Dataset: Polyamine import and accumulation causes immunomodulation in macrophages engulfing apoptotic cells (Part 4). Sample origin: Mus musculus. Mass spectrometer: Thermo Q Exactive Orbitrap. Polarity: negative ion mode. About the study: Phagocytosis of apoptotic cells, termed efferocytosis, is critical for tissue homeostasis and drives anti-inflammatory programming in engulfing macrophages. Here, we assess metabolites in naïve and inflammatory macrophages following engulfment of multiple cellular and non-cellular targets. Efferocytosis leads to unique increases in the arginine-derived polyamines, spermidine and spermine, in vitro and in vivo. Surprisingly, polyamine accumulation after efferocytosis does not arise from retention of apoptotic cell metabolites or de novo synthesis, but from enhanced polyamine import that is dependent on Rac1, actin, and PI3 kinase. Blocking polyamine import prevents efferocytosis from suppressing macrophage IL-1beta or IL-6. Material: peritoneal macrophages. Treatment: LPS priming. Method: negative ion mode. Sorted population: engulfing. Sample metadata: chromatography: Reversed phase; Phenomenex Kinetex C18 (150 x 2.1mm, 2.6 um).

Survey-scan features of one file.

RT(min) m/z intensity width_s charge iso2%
0.55 144.029 3.8e4 2 - -
0.55 196.975 3.6e4 2 - -
0.55 892.966 3.5e4 3 - -
0.55 272.032 2.4e4 2 - -
0.55 396.992 6.1e4 3 - -
0.55 389.929 4.1e4 2 - -
0.55 454.967 4.1e4 3 - -
0.55 330.094 3.7e4 5 - -
0.55 169.976 3.5e4 5 - -
0.55 380.015 3.0e4 3 - -
0.55 318.094 2.3e4 4 - -
0.56 168.005 1.4e5 3 - -
0.56 134.949 1.3e5 2 - -
0.56 329.950 1.3e5 3 - -
0.56 112.936 1.1e5 3 - -
0.56 494.968 1.1e5 2 - -
0.56 156.022 9.1e4 3 - -
0.56 856.860 8.9e4 3 - -
0.56 365.006 7.8e4 2 - -
0.56 123.042 7.6e4 3 - -
0.56 327.014 7.2e4 3 - -
0.56 500.930 7.1e4 4 - -
0.56 203.067 6.9e4 4 - -
0.56 156.029 5.9e4 5 - -
0.56 176.825 5.8e4 4 - -
0.56 130.031 5.6e4 3 - -
0.56 188.858 5.5e4 5 - -
0.56 299.019 5.5e4 4 - -
0.56 592.945 5.1e4 3 - -
0.56 427.508 5.0e4 4 - -
0.56 313.053 4.6e4 3 - -
0.56 187.071 4.3e4 3 - -
0.56 154.917 4.2e4 3 - -
0.56 270.858 4.2e4 2 - -
0.56 856.024 4.1e4 2 - -
0.56 172.008 3.8e4 4 - -
0.56 368.999 3.8e4 6 - -
0.56 157.988 3.7e4 2 - -
0.56 461.081 3.4e4 2 - -
0.56 210.028 2.6e4 4 - -
0.56 449.974 1.6e5 5 - -
0.56 130.050 1.5e5 4 - -
0.56 660.908 1.4e5 3 - -
0.56 543.958 1.3e5 5 - -
0.56 476.915 1.2e5 3 - -
0.56 758.884 1.1e5 3 - -
0.56 280.962 1.1e5 3 - -
0.56 160.024 9.8e4 4 - -
0.56 263.009 9.0e4 5 - -
0.56 304.846 8.2e4 4 - -
0.56 152.985 8.1e4 4 - -
0.56 247.057 7.8e4 5 - -
0.56 378.938 7.7e4 3 - -
0.56 427.927 7.6e4 3 - -
0.56 678.880 7.3e4 4 - -
0.56 464.953 6.3e4 3 - -
0.56 72.771 5.9e4 4 - -
0.56 273.073 5.8e4 4 - -
0.56 138.969 5.8e4 3 - -
0.56 88.039 5.7e4 4 - -
0.56 495.888 5.6e4 2 - -
0.56 143.081 5.6e4 4 - -
0.56 402.994 5.1e4 6 - -
0.56 250.039 5.1e4 4 - -
0.56 145.013 4.9e4 4 - -
0.56 275.088 4.7e4 6 - -
0.56 593.865 4.7e4 2 - -
0.56 306.844 4.4e4 4 - -
0.56 174.997 4.4e4 5 - -
0.56 778.853 4.3e4 4 - -
0.56 536.894 4.1e4 3 - -
0.56 580.903 3.8e4 4 - -
0.56 265.008 3.7e4 4 - -
0.56 680.875 3.6e4 2 - -
0.56 243.062 3.5e4 4 - -
0.56 266.825 3.5e4 3 - -
0.56 954.836 2.7e4 3 - -
0.56 82.258 2.6e4 4 - -
0.57 130.956 1.1e5 5 - -
0.57 216.918 8.0e4 3 - -
0.57 273.038 5.6e4 5 - -
0.57 134.016 3.8e4 4 - -
0.57 147.029 1.4e5 5 - -
0.57 641.934 6.9e4 4 - -
0.57 742.919 5.4e4 4 - -
0.57 438.917 4.7e4 2 - -
0.57 564.770 3.4e4 2 - -
0.57 179.022 3.2e4 3 - -
0.57 858.700 2.5e4 2 - -
0.58 722.777 1.5e5 3 - -
0.58 525.987 1.4e5 5 - -
0.58 115.002 1.0e5 5 - -
0.58 776.856 6.9e4 4 - -
0.58 447.977 6.8e4 5 - -
0.58 247.093 5.9e4 3 - -
0.58 91.989 5.6e4 5 - -
0.58 623.964 4.8e4 5 - -
0.58 178.944 4.0e4 3 - -
0.58 662.747 3.9e4 2 - -
0.58 294.849 3.8e4 1 - -
0.59 124.965 1.5e5 3 - -
0.59 477.835 6.6e4 3 - -
0.59 874.833 6.3e4 3 - -
0.59 282.962 3.5e4 4 - -
0.59 111.007 9.8e4 5 - -
0.59 564.938 7.2e4 4 - -
0.59 842.734 5.8e4 3 - -
0.59 164.045 4.9e4 4 - -
0.59 230.006 4.7e4 3 - -
0.59 123.901 4.7e4 4 - -
0.59 182.056 4.3e4 3 - -
0.59 190.038 4.3e4 3 - -
0.59 196.932 4.3e4 3 - -
0.59 84.019 4.2e4 3 - -
0.59 163.008 3.9e4 3 - -
0.59 333.059 3.7e4 3 - -
0.59 126.904 3.5e4 2 - -
0.59 626.803 3.2e4 2 - -
0.59 166.061 3.2e4 3 - -
0.59 157.024 2.9e4 3 - -
0.59 109.003 2.7e4 4 - -
0.59 80.024 2.5e4 3 - -
0.60 646.783 1.6e5 3 - -
0.60 744.759 1.2e5 3 - -
0.60 642.929 1.0e5 3 - -
0.60 149.011 9.2e4 5 - -
0.60 368.843 9.0e4 5 - -
0.60 163.024 8.3e4 4 - -
0.60 451.972 7.1e4 5 - -
0.60 142.974 5.9e4 3 - -
0.60 226.995 5.6e4 1 - -
0.60 392.904 5.2e4 2 - -
0.60 189.051 5.1e4 4 - -
0.60 171.005 5.0e4 4 - -
0.60 547.950 5.0e4 5 - -
0.60 662.914 4.9e4 5 - -
0.60 176.022 4.6e4 4 - -
0.60 178.883 4.6e4 3 - -
0.60 120.019 4.4e4 4 - -
0.60 236.909 3.8e4 2 - -
0.60 170.056 3.5e4 3 - -
0.60 608.836 1.6e5 2 - -
0.60 450.829 1.3e5 4 - -
0.60 266.967 9.5e4 4 - -
0.60 312.860 7.3e4 5 - -
0.60 414.886 4.9e4 1 - -
0.60 326.988 4.7e4 2 - -
0.60 276.838 4.6e4 3 - -
0.60 151.050 4.2e4 2 - -
0.60 156.040 3.3e4 3 - -
0.61 169.833 1.4e5 4 - -
0.61 140.045 1.1e5 6 - -
0.61 115.013 8.7e4 4 - -
0.61 171.040 8.6e4 5 - -
0.61 244.022 8.0e4 3 - -
0.61 224.842 6.7e4 2 - -
0.61 112.003 6.5e4 8 - -
0.61 706.812 6.4e4 2 - -
0.61 286.843 6.1e4 1 - -
0.61 150.030 5.7e4 5 - -
0.61 168.040 4.4e4 4 - -
0.61 334.879 4.3e4 2 - -
0.61 448.973 3.4e4 3 - -
0.61 161.011 1.1e5 5 - -
0.61 548.806 1.1e5 3 - -
0.61 80.962 1.0e5 3 - -
0.61 254.913 1.0e5 2 - -
0.61 138.030 1.0e5 6 - -
0.61 388.829 9.5e4 4 - -
0.61 106.013 9.1e4 5 - -
0.61 172.027 8.2e4 5 - -
0.61 159.964 7.1e4 4 - -
0.61 126.029 6.8e4 5 - -
0.61 118.013 5.5e4 4 - -
0.61 426.022 5.4e4 2 - -
0.61 202.038 3.2e4 1 - -
0.62 328.484 1.5e5 1 - -
0.62 434.864 1.5e5 2 - -
0.62 329.482 1.3e5 1 - -
0.62 188.865 1.3e5 1 - -
0.62 165.039 1.2e5 2 - -
0.62 152.045 1.1e5 7 - -
0.62 462.988 1.0e5 1 - -
0.62 127.013 8.1e4 4 - -
0.62 170.892 7.3e4 5 - -
0.62 172.097 6.9e4 5 - -
0.62 355.984 6.5e4 1 - -
0.62 327.485 5.0e4 2 - -
0.62 79.965 4.7e4 3 - -
0.62 190.891 1.5e5 1 - -
0.62 167.835 1.4e5 5 - -
0.62 91.965 1.4e5 1 - -
0.62 199.969 1.1e5 1 - -
0.62 379.971 6.9e4 2 - -
0.62 138.889 6.4e4 3 - -
0.63 252.857 1.1e5 1 - -
0.63 168.831 1.1e5 1 - -
0.63 104.034 9.4e4 3 - -
0.63 168.913 1.6e5 1 - -
0.63 78.917 1.4e5 2 - -
0.63 170.910 1.1e5 1 - -
0.64 247.022 1.5e5 1 - -
0.64 80.915 1.3e5 3 - -
0.65 584.946 1.6e5 1 - -
0.65 246.960 1.3e5 2 - -
0.65 217.018 1.1e5 1 - -
0.65 432.966 9.7e4 2 - -
0.65 226.056 1.6e5 1 - -
0.65 297.036 1.4e5 1 - -
0.65 118.050 1.2e5 1 - -
0.65 222.061 1.1e5 1 - -
0.65 193.034 9.2e4 4 - -
0.65 389.067 7.8e4 1 - -
0.65 425.065 6.5e4 1 - -
0.65 511.017 6.2e4 4 - -
0.65 148.050 5.8e4 1 - -
0.66 201.037 1.4e5 2 - -
0.66 235.020 1.2e5 2 - -
0.66 468.945 1.0e5 2 - -
0.66 343.062 9.6e4 1 - -
0.66 306.955 8.9e4 2 - -
0.66 388.958 8.4e4 2 - -
0.66 84.950 8.2e4 3 - -
0.66 181.071 7.6e4 1 - -
0.66 484.977 6.5e4 2 - -
0.66 372.927 4.3e4 2 - -
0.66 514.950 3.7e4 2 - -
0.66 137.034 1.4e5 3 - -
0.66 550.949 1.1e5 3 - -
0.66 594.974 7.5e4 3 - -
0.66 536.933 5.6e4 2 - -
0.66 454.930 4.8e4 2 - -
0.66 700.939 4.5e4 4 - -
0.66 342.978 3.8e4 3 - -
0.67 94.979 1.6e5 4 - -
0.67 135.030 1.5e5 1 - -
0.67 198.074 1.5e5 1 - -
0.67 154.061 1.0e5 4 - -
0.67 169.016 9.1e4 1 - -
0.67 171.102 6.4e4 2 - -
0.67 120.034 4.3e4 3 - -
0.67 137.023 3.9e4 2 - -
0.67 332.995 3.1e4 6 - -
0.67 130.943 1.5e5 2 - -
0.67 180.065 1.1e5 2 - -
0.67 212.090 9.1e4 1 - -
0.67 632.952 9.0e4 3 - -
0.67 234.981 7.9e4 6 - -
0.67 241.082 7.3e4 2 - -
0.67 618.937 5.6e4 3 - -
0.67 109.984 4.4e4 23 - -
0.67 288.989 2.2e4 3 - -
0.68 100.984 1.0e5 4 - -
0.68 82.002 8.2e4 14 - -
0.68 100.932 7.2e4 3 - -
0.68 209.999 5.3e4 11 - -
0.68 221.002 3.4e4 2 - -
0.68 185.017 1.6e5 8 - -
0.68 232.965 1.4e5 5 - -
0.68 532.982 1.1e5 3 - -
0.68 903.005 9.7e4 13 - -
0.68 398.987 9.6e4 5 - -
0.68 591.024 9.4e4 5 - -
0.68 157.011 9.3e4 4 - -
0.68 368.976 8.7e4 4 - -
0.68 553.011 8.0e4 4 - -
0.68 590.967 7.5e4 5 - -
0.68 303.005 7.2e4 2 - -
0.68 577.010 7.1e4 5 - -
0.68 567.027 6.9e4 2 - -
0.68 518.967 6.9e4 3 - -
0.68 204.970 6.5e4 3 - -
0.68 714.954 6.4e4 4 - -
0.68 108.005 6.4e4 5 - -
0.68 762.961 6.1e4 4 - -
0.68 196.983 6.1e4 9 - -
0.68 912.951 5.9e4 3 - -
0.68 844.963 5.3e4 7 - -
0.68 286.973 5.3e4 4 - -
0.68 778.991 5.2e4 4 - -
0.68 672.968 5.1e4 8 - -
0.68 346.974 5.0e4 7 - -
0.68 299.098 4.9e4 3 - -
0.68 385.008 4.8e4 3 - -
0.68 630.959 4.4e4 5 - -
0.68 171.001 4.4e4 6 - -
0.68 586.974 4.2e4 4 - -
0.68 161.099 4.1e4 2 - -
0.68 182.988 3.6e4 6 - -
0.68 485.023 3.6e4 3 - -
0.68 85.984 3.6e4 4 - -
0.68 555.963 3.3e4 2 - -
0.68 114.979 2.7e4 5 - -
0.69 316.984 1.5e5 6 - -
0.69 314.968 1.2e5 4 - -
0.69 360.989 1.2e5 6 - -
0.69 614.986 1.0e5 3 - -
0.69 546.962 8.7e4 5 - -
0.69 85.039 8.7e4 14 - -
0.69 450.979 8.3e4 4 - -
0.69 278.986 8.2e4 5 - -
0.69 601.979 7.7e4 9 - -
0.69 696.989 7.7e4 5 1 -
0.69 748.945 7.4e4 4 - -
0.69 221.121 6.7e4 3 - -
0.69 654.962 6.7e4 3 - -
0.69 375.015 6.5e4 15 - -
0.69 600.970 6.4e4 4 - -
0.69 464.959 5.9e4 5 - -
0.69 576.951 5.6e4 7 - -
0.69 830.948 5.5e4 4 - -
0.69 613.959 5.4e4 4 - -
0.69 682.973 5.3e4 5 - -
0.69 436.963 5.1e4 4 - -
0.69 382.956 5.1e4 6 - -
0.69 480.990 5.0e4 5 - -
0.69 428.976 5.0e4 5 - -
0.69 598.954 4.9e4 2 - -
0.69 354.961 4.6e4 3 - -
0.69 758.976 4.5e4 10 - -
0.69 764.975 4.4e4 5 - -
0.69 725.987 3.8e4 7 - -
0.69 538.996 3.5e4 2 - -
0.69 300.952 2.9e4 3 - -
0.69 94.970 2.6e4 5 - -
0.70 528.967 4.9e4 6 - -
0.70 524.995 4.2e4 7 - -
0.70 658.976 3.0e4 5 - -
0.70 821.003 1.5e5 12 1 -
0.70 649.988 1.0e5 6 - -
0.70 152.977 7.6e4 6 - -
0.70 661.969 7.0e4 3 - -
0.70 765.984 5.2e4 6 - -
0.70 508.964 5.2e4 9 - -
0.70 926.966 5.1e4 7 - -
0.70 579.966 4.8e4 6 - -
0.70 669.960 3.8e4 6 - -
0.70 635.015 3.5e4 3 - -
0.70 494.949 3.4e4 7 - -
0.70 777.965 3.2e4 8 - -
0.70 796.957 3.0e4 3 - -
0.70 643.482 3.0e4 8 - -
0.71 442.992 9.4e4 7 - -
0.71 792.971 8.7e4 9 - -
0.71 683.981 7.4e4 8 - -
0.71 680.957 6.4e4 5 - -
0.71 615.994 5.9e4 7 - -
0.71 743.972 4.4e4 6 - -
0.71 584.940 3.6e4 3 - -
0.71 115.000 3.2e4 2 - -
0.71 510.979 3.1e4 3 - -
0.71 479.978 3.0e4 3 - -
0.71 884.956 2.9e4 3 - -
0.71 567.985 7.9e4 7 - -
0.71 128.979 4.6e4 6 - -
0.71 635.995 3.3e4 3 - -
0.71 825.973 3.0e4 3 - -
0.71 96.055 2.3e4 3 - -
0.72 628.964 6.8e4 9 - -
0.72 772.993 4.6e4 11 - -
0.72 587.960 2.3e4 3 - -
0.72 546.980 3.2e4 3 - -
0.72 712.963 2.8e4 2 - -
0.73 587.982 3.8e4 3 - -
0.73 609.488 3.5e4 2 - -
0.73 553.969 3.1e4 4 - -
0.74 698.978 4.5e4 9 - -
0.74 695.962 4.3e4 6 - -
0.74 785.952 3.2e4 4 - -
0.74 847.987 3.0e4 9 - -
0.74 770.957 2.9e4 2 - -
0.74 854.995 2.7e4 6 - -
0.74 888.989 1.1e5 13 - -
0.74 690.991 8.2e4 11 - -
0.74 710.968 7.9e4 15 - -
0.74 836.976 5.1e4 13 - -
0.74 672.002 4.8e4 10 - -
0.74 322.000 4.8e4 12 - -
0.74 553.992 4.7e4 13 - -
0.74 533.991 4.4e4 5 - -
0.74 736.964 3.9e4 8 - -
0.74 635.971 3.7e4 11 - -
0.74 616.975 3.5e4 9 - -
0.74 575.972 3.0e4 5 - -
0.74 539.974 2.6e4 2 - -
0.74 773.973 2.6e4 11 - -
0.74 250.000 2.3e4 3 - -
0.74 290.990 2.2e4 8 - -
0.75 691.491 3.0e4 5 - -
0.75 751.964 2.7e4 6 - -
0.75 602.480 2.2e4 4 - -
0.75 787.995 3.2e4 11 - -
0.76 806.987 1.4e5 13 - -
0.76 780.984 5.5e4 8 - -
0.76 717.973 3.7e4 10 - -
0.76 727.018 3.2e4 9 - -
0.76 305.000 2.3e4 12 - -
0.76 173.103 2.2e4 5 - -
0.76 768.019 2.2e4 9 - -
0.76 918.009 2.0e4 6 - -
